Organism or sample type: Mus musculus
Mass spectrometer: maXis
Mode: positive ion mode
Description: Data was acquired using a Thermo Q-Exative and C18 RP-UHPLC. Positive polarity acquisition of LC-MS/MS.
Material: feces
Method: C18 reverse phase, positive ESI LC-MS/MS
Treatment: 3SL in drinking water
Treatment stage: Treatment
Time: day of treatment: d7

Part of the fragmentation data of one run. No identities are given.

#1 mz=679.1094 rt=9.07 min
103.0390 ... 4
117.0876 ... 4
133.0840 ... 4
215.1444 ... 4
313.1971 ... 4
397.2298 ... 4
410.2542 ... 4
578.8358 ... 4
607.3926 ... 5
624.0867 ... 4
664.0898 ... 4
675.9136 ... 4
676.0732 ... 4
676.1946 ... 6
676.4193 ... 4
676.7519 ... 4
677.0809 ... 4
679.1080 ... 100

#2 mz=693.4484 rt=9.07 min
115.0764 ... 7
117.0907 ... 12
144.0768 ... 6
175.1306 ... 7
249.1330 ... 6
387.2466 ... 7
447.2962 ... 9
497.8072 ... 7
540.8432 ... 7
563.3842 ... 7
639.3829 ... 7
641.3801 ... 6
649.4230 ... 8
650.1145 ... 6
651.4222 ... 7
690.7647 ... 5
691.4482 ... 7
693.4504 ... 100

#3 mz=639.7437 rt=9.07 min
133.0860 ... 16
144.0745 ... 9
175.1304 ... 12
239.1440 ... 8
319.1664 ... 9
352.2125 ... 8
367.2194 ... 9
375.1929 ... 8
389.2550 ... 9
391.2301 ... 8
424.2620 ... 8
425.7601 ... 8
432.2604 ... 8
435.2675 ... 10
512.3180 ... 8
620.4050 ... 15
637.4308 ... 11
639.7411 ... 100

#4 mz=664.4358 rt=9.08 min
99.0792 ... 5
117.0894 ... 7
133.0855 ... 5
144.0737 ... 5
186.1315 ... 5
259.1470 ... 4
433.2614 ... 4
482.3189 ... 4
491.3148 ... 4
563.3711 ... 4
609.7471 ... 5
616.4106 ... 4
621.4056 ... 4
661.4295 ... 6
661.7438 ... 10
662.0764 ... 5
662.4127 ... 4
664.4329 ... 100

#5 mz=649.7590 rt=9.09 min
117.0909 ... 5
133.0856 ... 4
144.0739 ... 6
177.1086 ... 4
197.1104 ... 6
313.2005 ... 4
366.2230 ... 5
381.7345 ... 5
435.2520 ... 4
505.2913 ... 5
523.6583 ... 4
526.8515 ... 4
534.3281 ... 4
596.0687 ... 4
639.4023 ... 5
647.0636 ... 11
647.4406 ... 5
649.7590 ... 100

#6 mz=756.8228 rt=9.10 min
99.0809 ... 7
115.0748 ... 8
177.1136 ... 7
381.2281 ... 8
447.2961 ... 8
495.2661 ... 7
593.4070 ... 7
697.4644 ... 8
697.8024 ... 21
702.1409 ... 8
703.1001 ... 8
710.1211 ... 8
728.5092 ... 7
753.7963 ... 7
754.1352 ... 7
754.4598 ... 8
755.0063 ... 7
756.8225 ... 100

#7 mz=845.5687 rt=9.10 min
115.0738 ... 5
117.0906 ... 3
133.0851 ... 2
175.1339 ... 4
186.1315 ... 2
233.1680 ... 2
313.1942 ... 2
389.2511 ... 2
447.2905 ... 4
448.2984 ... 3
507.3133 ... 2
563.3750 ... 3
621.4190 ... 4
623.3903 ... 3
841.5655 ... 3
842.2434 ... 4
842.5712 ... 2
845.5665 ... 100

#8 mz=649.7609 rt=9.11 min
115.0746 ... 5
117.0897 ... 4
331.2032 ... 6
363.1975 ... 4
367.2167 ... 4
437.2274 ... 4
440.7703 ... 5
447.2891 ... 6
505.3309 ... 6
585.3930 ... 4
625.0748 ... 7
637.4129 ... 5
644.1936 ... 4
646.7404 ... 4
647.0640 ... 4
647.4172 ... 4
647.9267 ... 4
649.7568 ... 100

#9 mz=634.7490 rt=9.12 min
103.0413 ... 4
367.2014 ... 5
389.2545 ... 5
418.2497 ... 4
429.2769 ... 5
432.2687 ... 5
447.2844 ... 4
449.2405 ... 4
449.2778 ... 4
468.2887 ... 4
477.3086 ... 6
609.3798 ... 4
631.9097 ... 6
632.0552 ... 9
632.1522 ... 5
632.3957 ... 8
632.9086 ... 6
634.7473 ... 100

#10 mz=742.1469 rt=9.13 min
117.0950 ... 5
157.1230 ... 4
217.1229 ... 6
315.1854 ... 5
389.2458 ... 6
403.2499 ... 5
407.2221 ... 5
513.8174 ... 4
682.7827 ... 8
683.1238 ... 7
683.4596 ... 7
687.4482 ... 4
687.8273 ... 4
693.4602 ... 4
738.4572 ... 4
739.4777 ... 5
739.8077 ... 4
742.1480 ... 100

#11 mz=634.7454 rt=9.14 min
87.0457 ... 5
99.0810 ... 4
117.0910 ... 3
175.1270 ... 4
313.1946 ... 3
331.2084 ... 5
343.2112 ... 3
418.7532 ... 4
461.2776 ... 3
563.3659 ... 4
625.3699 ... 4
628.4793 ... 3
631.8893 ... 9
632.0507 ... 4
632.1431 ... 7
632.3925 ... 4
632.7157 ... 5
634.7443 ... 100

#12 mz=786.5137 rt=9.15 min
115.0733 ... 2
117.0519 ... 4
175.1347 ... 4
233.1713 ... 2
373.2373 ... 2
447.2823 ... 3
621.3715 ... 2
651.4298 ... 2
679.4084 ... 2
731.4884 ... 2
737.4694 ... 3
742.4701 ... 3
742.8154 ... 2
743.1484 ... 2
757.5091 ... 6
758.0035 ... 4
758.5165 ... 3
786.5134 ... 100
